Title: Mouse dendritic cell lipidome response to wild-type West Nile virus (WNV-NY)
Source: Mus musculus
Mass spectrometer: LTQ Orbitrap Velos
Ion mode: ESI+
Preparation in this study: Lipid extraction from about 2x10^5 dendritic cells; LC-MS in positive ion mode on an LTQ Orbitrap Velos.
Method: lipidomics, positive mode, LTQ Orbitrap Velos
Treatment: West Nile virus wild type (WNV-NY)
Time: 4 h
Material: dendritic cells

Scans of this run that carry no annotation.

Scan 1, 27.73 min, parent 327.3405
98.9853: 100
174.9936: 18
197.2068: 5
294.2859: 5
317.7988: 4

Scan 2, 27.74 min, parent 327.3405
127.0820: 3
175.0980: 18
177.1059: 4
251.0245: 100
252.0475: 8
257.2534: 4
267.2553: 8
285.2001: 3
295.2276: 4
309.2057: 13
310.2474: 5

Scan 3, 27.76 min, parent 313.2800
83.0642: 14
95.0970: 18
109.1373: 19
123.1324: 23
125.1380: 8
137.1236: 18
139.1681: 7
165.0915: 5
200.1646: 18
201.1107: 26
205.0165: 8
213.1462: 8
221.1698: 19
227.1930: 7
239.2397: 72
243.2020: 4
253.1944: 19
257.1802: 100
267.1342: 5
271.2547: 8
281.2889: 39
295.2832: 40

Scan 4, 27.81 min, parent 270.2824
113.1126: 3
155.1270: 7
158.2041: 90
186.2146: 11
206.2224: 5
210.2118: 7
211.0827: 4
212.2719: 4
222.0370: 5
224.2376: 8
226.0740: 13
228.2632: 12
234.2905: 18
238.2751: 16
239.0496: 5
251.2975: 6
252.2440: 100
253.2652: 47
254.0219: 3

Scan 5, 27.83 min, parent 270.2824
125.0586: 6
140.1825: 4
146.9561: 7
151.1786: 5
154.0821: 5
156.0529: 5
156.8312: 5
158.1301: 61
159.1976: 7
168.0616: 8
171.1940: 12
182.2288: 4
195.9425: 7
209.9625: 17
215.2202: 9
224.2219: 5
225.1935: 8
234.2652: 22
238.2854: 21
242.2605: 9
252.2484: 100
253.2494: 45

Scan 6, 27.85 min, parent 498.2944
216.9545: 100
300.9085: 10
304.2719: 21
313.3347: 13
332.2153: 11
363.3584: 7
411.2921: 7
426.2754: 8
435.7551: 28
437.3247: 13
438.0855: 10
440.6993: 7
441.3222: 13
443.2140: 12
449.5413: 15
452.2932: 7
453.3869: 32
463.1679: 8
479.4409: 15
480.2938: 71
481.4379: 87
487.3155: 21

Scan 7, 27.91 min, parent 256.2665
116.1184: 4
161.0963: 5
169.0944: 4
171.1540: 4
174.1402: 7
178.1782: 4
180.0077: 7
186.0956: 4
196.1678: 40
197.1733: 11
199.2435: 10
200.1296: 24
202.1406: 12
210.1573: 24
212.1990: 4
214.1572: 4
220.1526: 12
221.1911: 8
224.1754: 26
229.2626: 7
238.1750: 100
239.2525: 60

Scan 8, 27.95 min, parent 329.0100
98.9852: 100
116.9692: 5
174.9939: 8
176.9908: 5
195.0379: 19
226.2550: 16
268.2660: 13
268.9523: 3

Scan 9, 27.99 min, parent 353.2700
97.1236: 8
131.1071: 4
152.0616: 4
155.0907: 12
179.1749: 5
191.0607: 7
193.1627: 9
203.9389: 4
219.2352: 5
265.2264: 6
275.0320: 4
279.2617: 5
281.2866: 15
287.2946: 16
293.3548: 12
295.2138: 9
299.3012: 6
309.2841: 10
335.3109: 100
336.3280: 52
338.2497: 5
341.1042: 9

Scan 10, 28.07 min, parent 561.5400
219.1211: 5
241.9907: 7
245.3036: 11
263.1806: 9
280.2937: 100
282.3513: 67
323.3529: 6
338.4029: 8
369.3928: 6
447.3274: 5
449.9325: 5
451.0269: 9
479.4499: 5
487.3878: 8
503.3033: 5
517.2499: 8
525.0370: 6
529.2438: 8
542.2488: 12
543.3807: 60
544.3508: 18
544.9572: 10

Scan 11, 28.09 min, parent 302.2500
111.1136: 6
175.1060: 12
176.0632: 6
203.0972: 7
204.1051: 6
207.1351: 8
214.1471: 9
218.1618: 21
228.2038: 13
240.0776: 52
241.2161: 27
242.2016: 8
243.2487: 10
245.2566: 8
256.2265: 9
258.2672: 17
267.1678: 14
271.1006: 7
273.2298: 8
283.2319: 34
284.1609: 100
285.1501: 97

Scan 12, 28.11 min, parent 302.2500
97.1361: 4
147.1748: 4
176.1007: 6
185.1215: 3
202.9297: 4
216.2626: 4
218.1630: 4
227.1858: 7
230.1464: 5
240.1888: 21
241.3064: 19
257.2629: 4
260.1923: 4
267.0709: 6
270.1703: 10
273.2574: 16
274.1254: 6
284.3048: 20
285.3185: 26
293.1832: 6
295.9723: 12
302.2531: 100

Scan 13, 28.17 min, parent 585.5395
309.2175: 11
371.3430: 42
372.4056: 59
390.3263: 15
411.3793: 11
434.4012: 16
455.1578: 17
484.4797: 11
522.7458: 11
525.2231: 23
526.4604: 15
528.2130: 13
542.5816: 15
544.2454: 12
549.3444: 18
550.6399: 18
553.6824: 11
560.1016: 10
567.4703: 48
568.4574: 100
569.2337: 13
577.1684: 29

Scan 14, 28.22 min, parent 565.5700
178.9481: 8
241.2287: 6
247.2101: 6
265.3033: 5
266.2563: 7
271.2416: 6
282.2588: 94
284.2461: 95
335.1941: 13
371.3680: 5
416.3343: 5
453.1553: 7
467.2748: 5
505.4443: 8
509.1409: 100
522.1011: 9
529.2819: 9
535.3093: 4
547.5709: 35
548.5631: 25
556.6949: 18
557.7294: 15

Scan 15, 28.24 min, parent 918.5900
331.2661: 5
637.4324: 100
640.3810: 3
699.8550: 5
781.5577: 5
819.8602: 4
833.0488: 11
834.2211: 6
837.1603: 4
853.3842: 3
879.8130: 4
886.5393: 4
890.3040: 5
900.4165: 3
901.6729: 16

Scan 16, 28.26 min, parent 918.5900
355.3292: 4
637.4516: 100
681.7732: 6
759.4034: 10
773.5969: 4
818.6796: 7
838.9431: 4
860.3899: 6
878.8320: 10
883.2795: 9
900.6244: 17
901.4600: 14
913.1901: 17

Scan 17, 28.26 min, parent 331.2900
98.9852: 100
108.0456: 43
118.0062: 4
137.8321: 4
174.9935: 13
175.0170: 8
176.9912: 17
187.2238: 5
297.0917: 6

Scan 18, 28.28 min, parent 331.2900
99.0048: 7
108.0574: 4
149.0487: 5
174.9479: 4
176.9509: 4
207.2100: 7
217.2658: 5
219.1623: 4
253.0596: 100
254.2479: 6
255.0054: 44
255.8778: 6
261.2567: 5
265.2675: 5
271.2098: 6
273.3445: 6
285.2870: 9
299.3087: 7
303.2023: 9
313.2692: 98
314.1864: 16
315.2702: 5

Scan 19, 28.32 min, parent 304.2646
107.1156: 67
162.0961: 12
178.0090: 35
211.0537: 51
215.2668: 44
219.0675: 26
229.0980: 23
286.1509: 100
286.8463: 37

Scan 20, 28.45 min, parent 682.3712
138.9623: 5
170.9645: 5
190.9565: 5
345.0467: 5
377.9196: 5
391.2876: 6
466.4514: 5
498.3898: 6
503.1877: 7
525.1813: 13
528.4896: 5
577.9017: 6
581.2485: 100
637.3116: 60

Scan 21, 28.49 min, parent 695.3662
241.9401: 31
311.2038: 9
318.8940: 14
417.3896: 13
453.2562: 16
481.4988: 38
559.6005: 10
563.5356: 14
564.4359: 12
567.4362: 10
578.9666: 7
592.3495: 18
597.4667: 15
607.5083: 13
621.3182: 11
632.0000: 11
653.1749: 10
658.8205: 9
673.9595: 22
677.1050: 100
677.7779: 31
686.6848: 41

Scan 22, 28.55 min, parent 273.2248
135.0645: 5
147.0827: 5
149.0513: 14
163.1628: 5
165.1950: 10
171.0517: 5
177.2219: 11
189.2342: 9
191.2295: 9
199.2362: 11
201.1980: 27
203.0929: 4
213.1423: 29
215.2509: 11
217.2342: 20
225.2032: 6
231.1010: 6
245.2129: 20
255.2235: 100
256.2702: 10
257.0230: 7
265.1183: 8

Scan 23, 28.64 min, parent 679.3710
131.0756: 15
191.1777: 17
239.2957: 12
271.0361: 16
306.1866: 18
370.2646: 14
397.0945: 23
505.4544: 16
529.1102: 18
546.1656: 30
547.5380: 12
574.5349: 31
580.1945: 20
623.4518: 19
635.1982: 25
636.8341: 55
643.9398: 22
654.3626: 32
661.3893: 98
662.4473: 100
670.3685: 40
675.0199: 15

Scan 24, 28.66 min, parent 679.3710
184.0982: 10
291.1711: 17
336.3392: 5
346.7122: 10
363.3549: 5
397.0909: 9
398.2647: 6
405.3314: 7
421.2587: 12
424.4326: 8
491.3983: 32
508.3736: 10
533.3057: 10
612.4465: 13
619.5680: 21
621.2992: 11
623.6041: 10
626.4398: 9
658.9435: 19
661.6120: 100
662.5562: 29
670.0273: 26

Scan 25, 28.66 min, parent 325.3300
95.0871: 52
97.1026: 56
109.1025: 100
123.1183: 84
135.1192: 45
137.1336: 69
175.0693: 36
189.9011: 42
190.8948: 33
212.1312: 38
267.2437: 43
289.2906: 52
307.2663: 83

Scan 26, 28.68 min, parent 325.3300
109.1109: 6
141.1277: 6
151.1570: 7
165.1598: 9
185.1347: 7
189.1289: 10
191.1150: 8
195.2305: 8
211.0168: 9
219.2365: 7
237.2098: 8
253.1941: 6
261.3300: 13
265.3181: 8
267.1375: 15
269.1862: 7
280.2529: 29
283.1336: 7
289.2339: 18
293.2753: 14
307.2336: 100
308.1732: 11

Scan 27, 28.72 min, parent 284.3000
158.1467: 6
172.1866: 3
213.1417: 3
247.3003: 8
248.2685: 18
249.2409: 54
256.3021: 7
266.2243: 35
267.2484: 100

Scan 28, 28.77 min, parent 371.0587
106.1395: 5
129.0583: 6
147.0383: 6
194.9446: 22
241.2231: 4
259.1547: 12
294.9721: 10
309.2897: 4
310.7153: 10
313.0413: 3
315.1267: 3
328.9580: 100
353.0187: 33
355.0403: 50

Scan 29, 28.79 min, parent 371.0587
129.0915: 8
147.0392: 9
195.0177: 19
203.2458: 4
241.2353: 6
259.2167: 26
269.0291: 8
295.0281: 13
309.7430: 4
311.0829: 13
328.3260: 3
329.0022: 100
352.2981: 4
353.2454: 22
354.2951: 6
355.1125: 58
362.2805: 3

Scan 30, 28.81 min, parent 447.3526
85.1150: 18
141.1215: 76
149.0210: 8
167.0840: 6
283.0952: 8
289.2404: 94
291.1768: 7
293.1790: 9
307.2979: 12
318.1863: 9
335.7984: 17
376.3474: 7
384.4338: 7
386.2728: 9
391.2353: 11
417.1023: 9
420.2946: 9
429.2740: 100
430.3563: 40
431.1755: 52
439.1297: 22
439.8438: 6

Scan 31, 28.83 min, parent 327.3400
98.9852: 100
133.0872: 6
174.9940: 38
251.0031: 7
255.1970: 7
273.2086: 13

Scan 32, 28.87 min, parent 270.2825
143.0587: 4
149.1460: 5
158.1168: 100
178.1833: 3
197.1616: 6
198.1169: 14
206.2390: 3
210.1322: 7
211.1454: 7
213.1892: 4
214.2243: 18
215.1843: 6
228.1729: 6
229.1900: 8
235.0801: 4
238.2611: 16
252.2733: 69
253.2228: 23

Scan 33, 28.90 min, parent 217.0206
83.0149: 8
97.0501: 18
105.1169: 10
111.1180: 63
118.0493: 6
118.9583: 31
132.9552: 13
147.1610: 68
153.1176: 6
155.1282: 100
157.1814: 40
157.9389: 32
159.1066: 10
161.1164: 10
173.1218: 49
176.0124: 39
197.2029: 5
199.0558: 95
202.1258: 17

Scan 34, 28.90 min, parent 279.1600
95.0863: 79
97.9682: 46
123.1177: 63
149.0255: 77
163.1486: 56
181.1600: 56
223.0532: 100
228.8659: 46
261.2261: 88
273.1242: 49

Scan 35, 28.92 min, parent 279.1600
123.1599: 6
125.1388: 6
131.0430: 8
137.0659: 7
149.1353: 41
155.1159: 9
159.2098: 9
167.1337: 16
177.1250: 11
181.1946: 16
181.8263: 6
205.0417: 100
209.1820: 11
221.1740: 12
223.1695: 11
233.2466: 9
237.0654: 6
243.0602: 10
247.1598: 16
251.1472: 15
261.1745: 93
270.3109: 12

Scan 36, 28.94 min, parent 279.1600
81.0978: 6
135.1541: 6
145.1613: 3
147.1346: 5
148.9530: 49
167.1150: 12
181.1748: 14
187.0419: 9
203.1733: 9
205.0335: 83
207.1135: 7
211.1975: 5
223.2235: 13
233.1287: 6
243.2788: 12
244.2473: 4
251.2771: 5
252.0738: 4
261.2928: 100
262.3059: 9
270.3057: 5

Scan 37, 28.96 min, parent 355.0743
103.0888: 7
125.1618: 3
176.1826: 3
219.2254: 4
255.2257: 10
266.9807: 100
267.8457: 5
284.9754: 19
295.1996: 8
297.2958: 7
299.2766: 9
309.3066: 4
313.2765: 4
314.1844: 4
323.1223: 4
325.1803: 5
336.3682: 3
337.3107: 31

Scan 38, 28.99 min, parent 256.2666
69.0837: 7
100.1302: 7
125.0913: 10
130.1254: 11
144.1675: 45
149.0783: 9
155.1816: 22
157.1750: 10
159.1225: 5
164.1580: 7
171.8974: 14
177.1820: 18
182.9321: 13
196.2050: 22
214.2437: 8
214.9510: 10
220.2215: 22
228.2307: 58
237.1404: 16
238.2204: 100
239.0938: 12

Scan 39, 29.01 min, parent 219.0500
135.0929: 11
137.1357: 4
141.0265: 100
149.0916: 11
161.0289: 4
163.1843: 22
177.9303: 5
191.1317: 5
201.1750: 12

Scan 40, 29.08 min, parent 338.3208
97.1021: 70
109.1023: 72
123.1185: 83
135.1142: 50
173.1301: 49
296.1527: 100
303.3090: 67
321.3195: 78

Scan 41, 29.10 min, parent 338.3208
151.1577: 9
165.0705: 8
177.0237: 7
182.0211: 5
184.1323: 5
191.1153: 5
207.2183: 16
212.0980: 6
247.2933: 6
250.3122: 8
279.3178: 17
280.1704: 6
293.3538: 30
296.2563: 5
297.1854: 13
302.3411: 7
303.3003: 46
306.3129: 6
311.2297: 5
320.2675: 43
321.3379: 100
322.3637: 11

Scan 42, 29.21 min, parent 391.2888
113.1280: 22
148.9837: 62
166.9921: 21
251.0226: 8
257.2377: 8
261.1828: 17
279.1075: 100
325.7560: 3
373.3223: 25
374.2972: 7

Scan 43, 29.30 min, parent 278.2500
105.0636: 8
136.1118: 10
137.1632: 9
147.1431: 12
149.1740: 8
159.1163: 6
177.1792: 6
190.1265: 9
196.1127: 6
204.0695: 12
208.1731: 9
219.0778: 6
222.1548: 21
233.2106: 9
234.1446: 8
236.2191: 26
243.2516: 9
243.8676: 6
250.1823: 12
260.2314: 52
261.2606: 100
269.7230: 10

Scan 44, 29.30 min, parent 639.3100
394.0935: 3
433.1570: 3
526.1887: 6
527.1912: 15
582.2516: 21
583.2546: 100
639.3173: 41

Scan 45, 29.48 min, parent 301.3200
109.1025: 10
139.8384: 5
240.2346: 100
273.2248: 12
283.2900: 7
291.2746: 6

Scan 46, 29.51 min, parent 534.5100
256.2921: 5
278.2276: 80
279.2105: 100
433.1942: 6
489.3878: 6
516.3201: 6
517.3350: 14
525.1978: 3

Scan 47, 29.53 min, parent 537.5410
95.0863: 7
128.0521: 6
136.9950: 5
149.0464: 12
150.0455: 6
256.2661: 100
271.8410: 5
281.0530: 15
282.0555: 7
282.2825: 32
299.0640: 27
300.0646: 26
345.9891: 8
354.2373: 6
416.0435: 13
504.3286: 6

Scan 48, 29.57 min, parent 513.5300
256.2333: 59
257.2017: 100
258.2167: 54
505.1570: 7

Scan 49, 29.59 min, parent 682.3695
138.9027: 3
313.9274: 3
351.0323: 3
367.3916: 4
372.9155: 3
393.0859: 4
457.1147: 3
525.1840: 19
581.2485: 100
581.4395: 4
637.3119: 55
654.9199: 3

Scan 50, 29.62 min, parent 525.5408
91.0553: 4
141.0712: 14
147.1182: 3
159.0821: 8
169.0774: 9
175.0168: 4
184.0747: 4
227.0487: 14
239.0490: 58
240.0526: 6
283.1122: 8
295.1133: 6
313.1231: 3
337.0268: 23
393.0896: 10
413.0589: 20
469.1223: 100
470.1255: 17

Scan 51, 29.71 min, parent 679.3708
205.9776: 23
223.2090: 18
401.2881: 18
405.4379: 29
449.2589: 19
459.4219: 15
461.3185: 41
505.5189: 73
514.6653: 19
538.5636: 17
555.7408: 18
594.3148: 15
599.5189: 19
605.3408: 15
618.5912: 26
619.3126: 36
635.4742: 30
650.3704: 18
661.4331: 100
662.4976: 51
670.1127: 38
670.9340: 34

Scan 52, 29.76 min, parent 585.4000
133.0870: 7
165.1163: 3
219.1763: 90
220.1797: 100
221.1826: 37
254.2458: 3
313.7488: 3
330.1910: 9
545.3232: 3

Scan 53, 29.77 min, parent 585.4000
219.0765: 79
220.1221: 100
221.0931: 47
330.1048: 4
512.3196: 3
567.3657: 7
568.4582: 19

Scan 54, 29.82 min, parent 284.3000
136.1248: 3
158.1482: 15
182.1476: 4
186.1731: 4
199.1531: 3
214.2163: 5
228.2484: 5
242.2968: 3
247.2943: 7
248.1947: 11
249.2027: 44
256.2935: 11
266.2163: 39
267.2016: 100

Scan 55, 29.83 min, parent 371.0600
116.9692: 12
195.0381: 100
268.9526: 7
310.9999: 9
329.0106: 12
353.0476: 5
371.0583: 7

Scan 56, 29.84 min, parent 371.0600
129.0415: 3
194.9685: 29
237.0834: 3
259.2349: 8
268.8139: 5
286.8604: 4
294.9197: 13
311.0216: 11
313.0731: 4
328.9385: 100
353.1398: 32
354.9862: 55

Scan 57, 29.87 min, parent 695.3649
177.0925: 9
311.2951: 27
312.3794: 9
327.3651: 10
429.1686: 8
440.3123: 18
523.3645: 6
547.1283: 7
582.5249: 11
591.6714: 9
597.6605: 7
605.4797: 8
609.5836: 13
610.3647: 100
635.2637: 8
636.2582: 9
651.5988: 10
669.1935: 20
672.3684: 8
677.5436: 35
678.5269: 18
684.1890: 26

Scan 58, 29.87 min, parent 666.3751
147.1183: 4
215.1459: 6
223.0542: 19
271.2083: 12
279.1174: 21
311.2979: 4
335.1806: 8
377.0939: 4
433.1580: 30
453.1277: 23
509.1899: 57
565.2544: 8
621.3162: 100

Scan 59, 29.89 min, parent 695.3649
235.2322: 13
255.0253: 11
270.8802: 19
329.0199: 17
349.2835: 17
399.1680: 11
453.1465: 11
467.0215: 10
610.4161: 100
611.2427: 21
613.2160: 10
619.3766: 11
637.6929: 28
639.2812: 20
650.9208: 11
659.3273: 13
660.6552: 14
666.8468: 15
677.2905: 40
678.4449: 58
684.1061: 28
686.3406: 11

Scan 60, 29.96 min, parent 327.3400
98.9853: 100
133.0873: 6
174.9940: 45
251.0025: 6

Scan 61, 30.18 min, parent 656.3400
400.3343: 4
541.5430: 3
611.3970: 12
638.4267: 15
639.4307: 100

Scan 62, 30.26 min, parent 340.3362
97.0638: 8
123.0754: 14
126.0299: 7
129.0225: 8
138.0899: 9
152.1139: 13
162.1003: 8
172.8324: 9
185.2322: 11
240.0757: 11
253.9723: 8
264.0743: 10
266.2568: 71
281.1225: 38
283.9733: 26
285.2012: 8
295.2338: 9
305.2238: 16
312.3319: 9
322.2034: 82
323.2776: 100
324.9534: 12

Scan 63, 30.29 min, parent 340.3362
138.0943: 31
189.0540: 24
194.1868: 19
199.9682: 22
210.1140: 33
234.1640: 19
248.2833: 59
253.1723: 26
255.0173: 23
264.1381: 24
265.1392: 40
266.2564: 100
268.2701: 22
281.1697: 20
284.2468: 23
285.1266: 39
293.0685: 26
297.1064: 22
304.3337: 28
323.3066: 86
324.2888: 29
340.3359: 70
